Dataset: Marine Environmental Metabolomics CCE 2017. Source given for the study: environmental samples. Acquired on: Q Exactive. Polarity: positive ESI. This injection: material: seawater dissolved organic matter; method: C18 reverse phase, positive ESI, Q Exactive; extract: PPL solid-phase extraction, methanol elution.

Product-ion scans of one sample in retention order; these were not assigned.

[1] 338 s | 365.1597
365.160   100; 347.150   84; 301.143   78;
329.138   55; 319.154   53; 255.138   45;
283.133   43; 273.148   41; 259.133   33;
241.122   30; 157.102   29; 347.186   26;
329.174   25; 227.143   25

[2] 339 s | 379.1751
379.175   100; 361.166   92; 315.158   88;
343.155   62; 361.127   50; 315.122   46;
297.148   43; 333.168   41; 269.152   39;
333.135   38; 287.127   34; 301.143   32;
269.120   31; 255.137   31

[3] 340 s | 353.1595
335.149   100; 289.143   90; 317.138   74;
353.160   66; 243.138   58; 307.154   52;
271.133   50; 229.122   40; 261.148   37;
247.133   33; 187.112   32; 201.127   32;
299.126   30; 275.128   28

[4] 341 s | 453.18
453.174   100; 371.144   52; 389.155   46;
371.190   46; 435.165   42; 417.153   38;
417.193   38; 343.154   38; 171.117   34;
173.096   34; 109.065   33; 255.137   31;
123.080   30; 283.132   30

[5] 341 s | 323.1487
305.138   100; 323.149   89; 277.144   77;
259.132   67; 217.122   46; 231.139   45;
305.174   38; 119.086   37; 287.132   36;
287.164   33; 241.122   32; 171.117   32;
145.102   32; 203.106   30

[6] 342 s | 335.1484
335.149   100; 317.139   70; 289.143   55;
271.133   52; 243.138   42; 299.127   38;
317.175   32; 229.123   31; 215.107   24;
157.101   23; 159.117   22; 201.127   20;
215.143   19; 225.128   18

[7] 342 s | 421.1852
403.180   100; 385.166   84; 357.170   78;
339.159   61; 311.163   54; 297.148   46;
329.175   44; 119.085   42; 375.181   41;
403.136   41; 315.157   40; 269.154   39;
367.154   39; 269.117   38

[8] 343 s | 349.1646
349.166   100; 331.154   91; 285.148   74;
303.159   65; 243.138   45; 313.142   44;
331.117   37; 257.153   35; 303.122   31;
171.117   31; 257.118   30; 267.138   28;
157.101   28; 289.142   27

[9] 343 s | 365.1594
365.160   100; 347.150   79; 301.143   72;
255.138   50; 319.154   46; 329.139   44;
273.149   43; 283.133   39; 241.123   32;
329.174   31; 213.127   28; 347.187   28;
171.117   27; 287.128   26

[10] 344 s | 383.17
319.154   100; 365.161   93; 273.148   85;
347.149   84; 301.143   82; 259.133   58;
191.106   53; 219.102   49; 173.096   46;
337.166   44; 329.138   42; 255.137   40;
149.096   38; 287.127   37

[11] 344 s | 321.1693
321.170   100; 303.159   40; 257.154   34;
275.164   32; 303.122   26; 275.128   23;
285.148   23; 229.122   21; 257.117   19;
171.117   18; 119.086   18; 159.117   18;
215.143   16; 157.101   16

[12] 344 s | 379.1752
379.176   100; 361.165   88; 315.159   83;
343.154   76; 333.170   58; 269.154   50;
297.148   49; 361.127   47; 255.138   41;
287.164   40; 269.119   32; 333.133   31;
273.148   30; 227.108   29

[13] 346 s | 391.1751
149.023   100; 391.176   62; 373.166   31;
327.159   28; 355.155   19; 345.171   18;
285.149   17; 309.148   13; 345.132   13;
299.164   11; 327.122   11; 313.143   10;
281.152   10; 225.128   10

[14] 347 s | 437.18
437.185   100; 419.172   70; 373.164   67;
355.155   39; 401.156   37; 327.159   34;
173.096   32; 391.177   30; 341.139   29;
313.144   29; 383.148   29; 345.171   29;
359.149   27; 157.101   26

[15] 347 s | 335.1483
335.148   100; 317.138   74; 289.143   50;
271.133   49; 243.138   39; 229.122   37;
317.175   32; 299.128   28; 271.169   26;
225.128   24; 157.101   22; 299.164   22;
183.116   20; 253.123   19

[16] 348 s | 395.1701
377.160   100; 331.154   84; 395.169   74;
359.149   71; 313.143   65; 285.148   49;
349.166   43; 243.138   36; 271.133   35;
303.160   34; 187.111   31; 171.117   30;
317.138   29; 341.136   28

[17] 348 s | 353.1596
335.149   100; 289.143   95; 353.158   81;
317.139   78; 271.133   61; 307.154   47;
243.138   47; 229.122   47; 275.128   39;
173.096   38; 261.149   35; 201.128   35;
159.117   29; 317.175   27

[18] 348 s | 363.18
363.181   100; 345.171   74; 299.164   56;
327.159   55; 299.127   52; 345.133   49;
317.138   49; 271.133   40; 281.153   36;
317.175   33; 171.117   31; 257.153   28;
271.169   27; 157.101   27

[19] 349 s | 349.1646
349.165   100; 331.154   78; 285.148   65;
303.159   48; 257.154   34; 267.138   29;
313.143   29; 243.138   27; 157.101   26;
171.117   25; 331.117   25; 303.122   22;
225.127   22; 239.143   21

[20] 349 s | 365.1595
365.159   100; 347.150   78; 301.143   73;
329.138   50; 319.154   47; 273.149   44;
255.138   36; 347.187   34; 283.133   31;
329.175   30; 259.133   28; 301.179   28;
241.122   28; 287.128   24

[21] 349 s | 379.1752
379.175   100; 361.165   64; 315.158   64;
343.154   42; 297.148   38; 333.170   34;
269.153   30; 315.122   28; 273.148   24;
301.143   23; 361.127   23; 255.139   22;
287.127   22; 159.117   22

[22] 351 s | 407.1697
407.170   100; 389.160   59; 343.154   56;
325.143   36; 371.147   36; 297.148   35;
315.158   32; 361.165   30; 283.132   21;
269.154   20; 301.142   19; 255.138   19;
371.190   19; 347.149   18

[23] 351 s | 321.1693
321.170   100; 303.158   88; 257.153   71;
275.164   49; 303.122   49; 275.128   44;
285.148   42; 257.117   38; 229.123   35;
145.101   32; 157.101   32; 171.117   31;
229.159   30; 215.107   30

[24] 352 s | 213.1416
213.142   100; 145.043   30; 129.048   19;
195.131   18; 197.110   9; 179.100   6;
131.027   5; 147.022   2; 113.017   1

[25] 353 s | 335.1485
335.148   100; 289.144   52; 317.138   52;
271.133   42; 317.175   36; 243.138   33;
229.123   30; 299.164   25; 299.127   23;
271.170   23; 225.127   22; 275.129   21;
171.117   20; 157.101   20

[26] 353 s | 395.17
377.159   100; 331.154   90; 395.171   89;
359.149   75; 313.143   63; 285.148   60;
349.166   46; 289.143   42; 271.133   38;
303.158   38; 257.154   33; 341.138   33;
243.138   32; 229.123   31

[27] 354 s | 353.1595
335.149   100; 289.143   95; 317.139   71;
353.159   67; 307.154   66; 271.133   64;
243.138   54; 261.148   45; 247.132   44;
187.112   44; 229.123   43; 173.096   42;
201.127   36; 119.086   34

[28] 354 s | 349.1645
349.165   100; 331.154   74; 285.148   62;
303.158   44; 313.143   41; 257.154   36;
243.138   30; 229.123   24; 157.101   20;
215.107   19; 145.101   19; 159.117   19;
271.133   18; 239.143   18

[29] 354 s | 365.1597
365.159   100; 347.149   76; 301.143   74;
329.138   52; 319.154   50; 273.148   46;
255.138   41; 283.133   40; 329.175   37;
259.132   36; 301.179   34; 347.186   32;
241.122   31; 171.117   27

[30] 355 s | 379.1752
379.176   100; 315.159   91; 361.166   88;
343.154   73; 269.153   51; 297.148   50;
333.170   42; 361.127   33; 301.143   32;
287.127   32; 315.121   30; 287.164   29;
213.128   29; 333.134   28

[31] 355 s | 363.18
345.171   100; 363.181   80; 299.164   67;
327.159   46; 299.127   41; 345.132   40;
281.153   37; 317.175   37; 317.138   33;
285.148   29; 199.112   27; 257.154   26;
271.168   25; 157.101   24

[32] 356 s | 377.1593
377.159   100; 359.149   46; 331.155   36;
313.143   36; 285.148   25; 341.138   21;
267.137   21; 313.180   17; 295.132   16;
341.176   15; 257.153   15; 271.132   14;
299.127   14; 211.112   13

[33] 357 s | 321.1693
321.170   100; 303.158   87; 257.153   52;
285.148   46; 275.130   41; 229.122   38;
215.143   35; 275.160   35; 303.122   35;
257.117   34; 201.128   33; 133.101   28;
159.117   27; 187.112   27

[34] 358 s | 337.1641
319.154   100; 337.164   95; 273.148   78;
301.143   64; 291.159   56; 245.154   45;
231.138   43; 255.138   40; 185.132   34;
157.101   33; 203.107   33; 187.112   28;
319.117   27; 213.127   27

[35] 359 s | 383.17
319.153   100; 301.143   86; 347.149   75;
365.159   70; 273.148   55; 119.085   38;
245.153   35; 255.138   34; 329.138   33;
135.081   32; 163.112   31; 337.167   30;
259.132   30; 241.123   29

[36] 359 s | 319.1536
319.154   100; 301.143   54; 273.149   52;
255.138   38; 213.128   31; 227.143   28;
171.117   26; 185.132   26; 259.134   24;
301.180   23; 283.132   21; 241.122   20;
159.117   20; 145.101   20

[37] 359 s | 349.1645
349.165   100; 331.154   68; 285.148   65;
303.159   57; 257.154   35; 313.143   32;
243.138   27; 225.127   27; 331.192   25;
267.138   25; 239.143   24; 157.101   23;
187.111   21; 201.128   21

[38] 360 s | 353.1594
335.148   100; 289.143   90; 317.138   69;
307.151   68; 243.138   64; 271.133   62;
353.159   62; 229.122   41; 275.127   38;
187.112   37; 261.148   37; 335.186   35;
299.128   34; 215.108   33

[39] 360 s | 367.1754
349.166   100; 331.154   77; 303.159   76;
285.148   66; 367.178   48; 243.138   48;
257.153   44; 303.122   36; 321.170   35;
313.143   33; 271.133   32; 203.107   30;
171.117   29; 187.112   28

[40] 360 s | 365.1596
365.158   100; 347.148   70; 301.143   62;
319.154   49; 329.138   41; 273.148   41;
283.132   35; 347.187   33; 255.138   32;
259.132   30; 213.127   28; 241.123   26;
329.175   25; 171.117   25

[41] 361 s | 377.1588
377.158   100; 359.149   16; 313.143   14;
331.154   12; 285.148   8; 341.139   7;
359.187   7; 313.179   6; 295.133   6;
225.128   5; 271.133   5; 267.137   5;
211.112   5; 341.176   5

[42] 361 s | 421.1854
403.176   100; 357.170   99; 339.159   66;
385.162   65; 375.183   53; 311.164   46;
329.175   42; 157.101   42; 297.148   39;
361.166   38; 308.958   36; 269.154   35;
329.140   34; 283.170   34

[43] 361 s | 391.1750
149.023   100; 391.175   60; 373.166   27;
327.159   26; 345.171   16; 355.154   16;
309.148   12; 167.034   11; 299.164   11;
281.153   10; 373.126   10; 285.146   10;
225.127   9; 267.138   9

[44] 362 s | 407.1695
407.168   100; 389.156   30; 343.155   29;
315.158   25; 325.143   24; 361.164   21;
371.148   20; 297.148   19; 371.185   18;
389.206   18; 343.191   16; 301.143   14;
283.132   14; 171.117   13

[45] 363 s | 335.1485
335.148   100; 317.138   53; 271.133   43;
289.143   43; 243.138   37; 317.174   36;
299.127   30; 229.122   28; 271.169   28;
299.164   23; 159.117   21; 201.127   20;
273.149   17; 171.117   17

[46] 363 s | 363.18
363.181   100; 345.171   66; 327.159   53;
299.164   52; 317.138   37; 299.128   33;
317.175   32; 257.154   31; 345.132   30;
271.168   29; 281.153   27; 171.117   23;
243.138   23; 157.101   22

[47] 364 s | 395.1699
331.154   100; 377.160   96; 395.169   93;
359.149   74; 313.143   62; 349.165   57;
285.148   53; 271.133   42; 303.158   36;
173.096   36; 157.102   33; 243.139   30;
289.143   29; 331.191   29

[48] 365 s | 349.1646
349.165   100; 331.154   70; 285.148   59;
303.158   49; 257.153   43; 313.143   35;
243.138   32; 331.191   28; 239.143   24;
267.138   24; 157.101   23; 197.132   23;
229.122   22; 171.117   21

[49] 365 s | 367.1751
331.154   100; 303.159   98; 349.165   95;
285.148   71; 321.170   66; 257.153   61;
243.138   56; 313.143   50; 367.176   44;
261.148   39; 349.127   38; 307.153   37;
161.096   37; 275.163   37

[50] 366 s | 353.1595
289.143   100; 335.148   90; 317.138   77;
307.154   72; 243.138   66; 353.156   61;
271.133   56; 229.122   47; 201.127   43;
317.174   41; 261.149   35; 215.143   35;
145.101   35; 205.123   34

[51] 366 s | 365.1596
365.158   100; 347.149   52; 301.143   50;
319.154   47; 255.138   33; 329.138   32;
329.175   32; 347.187   30; 283.133   28;
273.148   24; 259.132   22; 301.179   20;
241.123   19; 283.169   19

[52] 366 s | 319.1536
319.154   100; 301.143   48; 273.149   44;
255.137   36; 213.127   23; 245.154   20;
301.179   19; 227.143   18; 283.169   18;
171.117   17; 159.117   17; 231.137   16;
185.132   16; 199.112   16

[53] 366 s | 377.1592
377.158   100; 359.149   42; 313.143   36;
129.054   27; 331.154   26; 315.159   26;
285.148   21; 167.143   20; 239.164   20;
341.138   16; 313.180   15; 267.138   15;
359.187   14; 271.133   14

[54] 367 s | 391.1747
149.023   100; 391.174   63; 373.166   26;
327.159   21; 327.122   19; 345.170   17;
355.154   16; 281.153   14; 299.163   12;
309.148   11; 309.111   11; 167.034   10;
239.143   10; 225.128   9

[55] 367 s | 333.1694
315.158   100; 333.170   54; 287.164   48;
269.154   32; 243.138   16; 297.148   16;
315.122   13; 227.143   13; 287.128   13;
157.101   12; 171.116   12; 213.128   11;
241.159   10; 191.107   10

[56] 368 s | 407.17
407.167   100; 389.156   36; 343.155   35;
361.165   24; 325.143   24; 371.146   21;
343.192   19; 297.148   18; 371.186   17;
329.137   16; 283.132   16; 389.207   15;
269.153   15; 255.139   14

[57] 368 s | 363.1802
363.181   100; 345.171   72; 299.164   54;
327.159   42; 317.175   40; 345.133   38;
317.138   34; 299.128   31; 271.133   27;
271.166   25; 281.154   22; 229.122   21;
303.159   20; 327.122   20

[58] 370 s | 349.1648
349.164   100; 331.154   53; 303.158   53;
285.148   49; 257.153   34; 313.143   27;
243.138   22; 239.143   18; 229.122   16;
197.132   16; 331.116   16; 331.191   16;
267.137   16; 107.086   16

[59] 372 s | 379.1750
379.175   100; 361.165   80; 315.158   60;
343.154   54; 333.170   45; 297.148   38;
269.153   37; 255.139   25; 273.148   24;
287.164   24; 171.117   22; 213.127   21;
227.142   21; 215.107   20

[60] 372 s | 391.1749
149.023   100; 391.174   77; 373.164   29;
327.159   26; 345.170   19; 355.154   17;
285.147   15; 299.164   14; 167.034   12;
373.210   12; 309.148   11; 281.154   11;
327.122   10; 225.128   10

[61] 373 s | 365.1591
365.158   100; 301.143   85; 347.150   77;
319.154   60; 329.140   47; 301.179   46;
347.186   44; 329.170   42; 283.132   40;
273.148   40; 255.138   40; 259.133   37;
283.169   34; 171.116   32

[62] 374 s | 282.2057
235.169   100; 137.096   70; 282.205   58;
253.180   44; 197.117   26; 179.107   21;
217.159   19; 189.164   10; 209.117   9;
155.106   9; 193.159   8; 264.196   7;
265.142   7; 208.133   7

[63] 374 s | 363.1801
363.180   100; 345.170   72; 299.164   46;
327.159   45; 317.175   42; 271.169   28;
345.132   25; 317.138   25; 299.127   23;
285.148   22; 257.153   21; 281.153   21;
239.142   20; 171.117   19

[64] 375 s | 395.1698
377.158   100; 331.153   99; 395.170   98;
359.148   63; 285.148   63; 313.142   57;
349.167   46; 303.158   44; 271.133   44;
257.155   37; 243.138   35; 331.191   33;
187.111   33; 341.138   32

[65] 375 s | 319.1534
319.153   100; 301.143   32; 273.149   32;
255.137   22; 227.143   16; 301.180   16;
157.101   15; 185.132   14; 283.133   13;
213.127   13; 145.101   12; 159.117   11;
171.117   11; 107.086   10

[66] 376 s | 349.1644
349.164   100; 331.154   70; 285.148   54;
303.159   52; 313.143   31; 257.154   30;
243.137   24; 171.117   22; 331.191   21;
157.101   18; 215.107   18; 239.143   18;
271.132   18; 285.184   17

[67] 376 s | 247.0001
88.022   100; 247.000   71; 158.978   15;
127.006   9

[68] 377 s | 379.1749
379.175   100; 361.165   81; 315.159   79;
343.154   61; 297.148   46; 333.169   43;
287.164   36; 269.153   31; 301.143   28;
255.137   27; 171.117   24; 273.148   22;
325.143   21; 213.128   20

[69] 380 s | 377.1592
377.158   100; 359.148   39; 313.143   28;
331.154   25; 359.187   20; 285.148   20;
313.179   18; 341.138   18; 331.191   15;
341.175   13; 271.132   13; 295.132   12;
197.133   12; 267.137   11

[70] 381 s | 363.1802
363.181   100; 345.170   77; 299.164   44;
317.174   37; 327.159   35; 345.132   33;
257.154   27; 285.148   24; 299.127   24;
317.138   23; 271.166   22; 225.128   21;
281.153   21; 211.148   20

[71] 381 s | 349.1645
349.164   100; 331.154   83; 285.148   60;
303.158   55; 257.154   43; 313.142   40;
243.138   33; 271.132   24; 215.144   22;
201.128   22; 239.143   21; 331.191   20;
171.117   20; 157.101   20

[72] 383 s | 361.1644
361.164   100; 343.154   35; 269.154   27;
315.159   24; 297.148   22; 325.143   12;
301.143   11; 343.193   10; 251.144   10;
223.149   9; 133.101   8; 255.137   7;
241.159   7; 279.138   7

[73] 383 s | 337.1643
337.164   100; 319.154   100; 273.148   80;
291.159   60; 301.143   52; 255.138   48;
231.138   47; 245.153   44; 291.123   44;
157.101   39; 217.122   38; 185.133   34;
301.179   33; 259.133   33

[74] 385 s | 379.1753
379.174   100; 361.165   67; 315.159   59;
343.154   58; 333.170   44; 297.148   42;
269.153   35; 287.164   28; 301.143   28;
255.138   23; 273.148   22; 171.117   19;
241.159   19; 203.107   18

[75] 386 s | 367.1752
303.159   100; 349.164   97; 331.154   93;
367.177   83; 257.155   65; 321.170   62;
285.148   58; 243.138   54; 229.123   50;
313.142   48; 261.146   43; 289.143   42;
159.117   40; 201.128   39

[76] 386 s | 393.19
393.191   100; 329.175   81; 375.180   64;
357.170   58; 329.138   50; 375.142   48;
311.164   47; 347.149   47; 347.184   43;
283.169   37; 343.166   34; 255.138   33;
287.164   32; 301.179   32

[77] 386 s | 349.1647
349.164   100; 331.154   94; 285.148   61;
303.159   60; 313.143   38; 257.154   35;
243.138   30; 229.123   25; 271.133   24;
215.143   23; 267.138   23; 331.191   22;
197.133   21; 171.117   21

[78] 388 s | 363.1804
363.181   100; 345.170   81; 299.164   68;
317.175   46; 327.159   45; 345.133   34;
271.170   31; 257.153   29; 281.153   27;
317.139   26; 253.159   24; 285.148   23;
225.128   21; 213.128   20

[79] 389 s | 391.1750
149.023   100; 391.174   69; 373.164   22;
327.159   18; 355.155   13; 345.171   12;
281.154   11; 167.034   10; 309.148   10;
373.203   9; 285.149   8; 225.128   7;
299.165   7; 211.112   7

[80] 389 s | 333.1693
333.169   100; 315.158   63; 287.164   44;
269.154   33; 297.148   25; 315.121   21;
171.117   19; 159.118   17; 227.144   16;
157.101   16; 241.158   14; 287.127   13;
255.138   13; 121.101   13

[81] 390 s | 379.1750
379.175   100; 361.164   77; 315.158   61;
343.154   57; 269.153   42; 333.169   42;
297.148   40; 273.149   34; 287.164   32;
301.144   28; 255.138   25; 319.155   24;
157.101   22; 171.117   21

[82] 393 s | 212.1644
212.165   100; 166.159   88; 149.133   64;
83.086   34; 93.070   25; 81.070   25;
107.086   23; 167.143   20; 121.101   15;
97.065   14; 111.080   14; 184.170   13;
95.086   13; 159.117   11

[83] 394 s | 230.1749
212.165   100; 166.159   27; 149.133   21;
167.143   9; 83.086   8; 184.170   6;
93.070   6; 81.070   6; 194.154   4

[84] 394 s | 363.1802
363.180   100; 345.171   68; 299.164   61;
317.175   50; 327.159   42; 271.170   32;
257.153   28; 281.155   26; 171.117   24;
211.148   23; 285.148   23; 317.139   23;
303.159   22; 183.117   22

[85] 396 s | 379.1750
379.175   100; 361.164   84; 315.158   70;
343.154   50; 333.169   44; 297.148   40;
269.153   35; 301.143   34; 119.085   25;
319.154   25; 287.164   24; 325.143   23;
255.138   23; 217.122   20

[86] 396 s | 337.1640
273.148   100; 319.154   98; 337.164   93;
291.159   65; 301.143   63; 245.154   60;
227.144   47; 231.138   46; 159.117   45;
255.138   41; 259.133   38; 203.106   35;
185.133   34; 229.159   33

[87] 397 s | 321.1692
321.169   100; 161.096   70; 303.158   64;
257.153   49; 143.086   41; 275.164   37;
171.117   25; 133.101   25; 145.101   23;
157.101   21; 285.148   21; 243.138   20;
215.143   20; 159.117   19

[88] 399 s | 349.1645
349.164   100; 331.154   66; 303.159   50;
285.148   47; 257.154   31; 243.138   28;
313.143   28; 331.190   26; 215.107   21;
285.184   18; 267.139   18; 239.144   17;
229.122   17; 157.101   16

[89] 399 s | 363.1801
363.180   100; 345.170   80; 299.163   54;
317.174   41; 327.159   37; 271.169   25;
253.160   24; 257.155   24; 281.153   23;
239.143   23; 303.159   20; 345.132   18;
285.148   18; 317.138   18

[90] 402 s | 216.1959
163.148   100; 83.086   48; 181.159   48;
97.101   38; 107.086   32; 81.070   27;
121.101   26; 198.185   24; 95.086   19;
111.080   16; 125.096   16; 97.065   16;
93.070   13; 123.117   9

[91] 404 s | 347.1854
347.186   100; 201.127   96; 329.175   91;
269.153   64; 283.169   62; 229.122   56;
173.132   54; 241.159   53; 311.163   48;
287.164   44; 301.179   39; 185.133   37;
227.107   36; 199.111   34
